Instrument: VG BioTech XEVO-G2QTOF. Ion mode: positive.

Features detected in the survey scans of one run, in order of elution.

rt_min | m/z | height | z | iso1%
4.33 | 607.274 | 6.6e2 | - | -
4.34 | 595.157 | 7.0e2 | - | -
4.34 | 475.219 | 1.0e3 | - | -
4.34 | 236.144 | 5.9e2 | - | -
4.34 | 404.198 | 1.1e3 | 1 | 40
4.34 | 404.189 | 1.6e3 | - | -
4.34 | 585.238 | 7.8e2 | 1 | 34
4.35 | 607.263 | 6.9e2 | - | -
4.35 | 435.250 | 5.8e2 | - | -
4.35 | 949.268 | 5.6e2 | - | -
4.35 | 339.109 | 1.3e3 | - | -
4.35 | 401.157 | 9.4e2 | - | -
4.35 | 595.170 | 9.0e2 | - | -
4.35 | 640.274 | 7.5e2 | - | -
4.35 | 562.220 | 1.3e3 | - | -
4.36 | 988.489 | 7.1e2 | - | -
4.36 | 287.055 | 1.7e3 | - | -
4.36 | 169.085 | 1.3e3 | 1 | 20
4.36 | 327.233 | 1.0e3 | - | -
4.36 | 423.290 | 1.3e3 | - | -
4.36 | 210.157 | 6.0e2 | - | -
4.36 | 405.280 | 8.4e2 | 1 | 30
4.36 | 621.382 | 8.0e2 | - | -
4.37 | 987.495 | 1.6e3 | - | -
4.37 | 173.131 | 7.1e2 | - | -
4.37 | 626.307 | 6.4e2 | - | -
4.37 | 621.357 | 1.4e3 | - | -
4.37 | 606.267 | 7.0e2 | - | -
4.37 | 604.360 | 7.0e2 | - | -
4.37 | 205.074 | 6.2e2 | - | -
4.37 | 405.130 | 1.1e3 | - | -
4.37 | 137.096 | 9.2e2 | - | -
4.37 | 625.282 | 5.6e2 | - | -
4.37 | 449.109 | 6.7e2 | - | -
4.38 | 987.473 | 1.5e3 | - | -
4.38 | 621.366 | 1.5e3 | - | -
4.38 | 314.144 | 8.1e2 | - | -
4.38 | 442.303 | 6.4e2 | - | -
4.38 | 608.282 | 1.1e3 | - | -
4.38 | 624.279 | 9.7e2 | - | -
